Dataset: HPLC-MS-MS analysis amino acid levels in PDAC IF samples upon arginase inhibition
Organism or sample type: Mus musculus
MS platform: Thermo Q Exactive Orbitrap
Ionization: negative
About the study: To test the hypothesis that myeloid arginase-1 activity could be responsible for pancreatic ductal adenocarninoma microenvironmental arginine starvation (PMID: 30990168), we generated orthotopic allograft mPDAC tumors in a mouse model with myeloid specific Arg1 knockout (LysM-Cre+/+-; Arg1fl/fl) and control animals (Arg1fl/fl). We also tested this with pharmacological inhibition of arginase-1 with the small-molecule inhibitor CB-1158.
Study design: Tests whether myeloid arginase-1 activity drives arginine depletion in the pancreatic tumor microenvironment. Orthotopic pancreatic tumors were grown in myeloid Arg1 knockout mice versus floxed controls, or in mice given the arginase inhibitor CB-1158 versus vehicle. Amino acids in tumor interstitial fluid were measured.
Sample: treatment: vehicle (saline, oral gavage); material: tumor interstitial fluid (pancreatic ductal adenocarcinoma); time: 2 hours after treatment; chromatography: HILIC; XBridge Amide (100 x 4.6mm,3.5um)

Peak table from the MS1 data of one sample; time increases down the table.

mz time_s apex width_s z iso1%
345.1306 376 8.3e4 6 - -
210.0177 376 8.0e4 10 - -
317.0995 376 7.0e4 7 - -
141.0125 376 6.7e4 11 - -
141.0117 376 6.5e4 35 - -
167.9796 376 6.4e4 9 - -
257.0418 376 5.9e4 6 - -
243.0274 376 5.8e4 10 - -
146.9856 376 5.3e4 16 - -
309.1019 376 4.8e4 11 - -
243.0092 376 4.1e4 9 - -
203.1042 376 3.8e4 6 - -
185.0456 376 3.4e4 7 - -
159.9925 376 3.1e4 6 - -
126.9051 377 2.9e5 17 - -
277.0201 377 1.9e5 9 - -
315.0837 377 1.9e5 7 - -
183.0067 377 1.7e5 11 1 20
208.9777 377 1.6e5 25 - -
225.0285 377 1.2e5 10 - -
250.9817 377 1.1e5 13 - -
323.0447 377 9.4e4 10 - -
169.0275 377 7.1e4 9 - -
119.0253 377 5.9e4 40 - -
253.1447 377 5.6e4 7 - -
124.9993 377 5.4e4 49 - -
209.0022 377 4.7e4 29 - -
210.9747 377 4.3e4 6 - -
182.0227 377 4.3e4 10 - -
227.0251 377 3.9e4 7 - -
115.0595 377 3.7e4 57 - -
83.0254 379 7.9e5 14 - -
149.0279 379 7.4e5 9 - -
72.9932 379 4.4e5 13 - -
208.0020 379 4.1e5 10 1 12
103.0036 379 2.1e5 10 - -
99.0451 379 1.5e5 10 - -
269.1757 379 7.9e4 13 - -
184.0980 379 7.1e4 9 - -
255.0905 379 6.1e4 7 - -
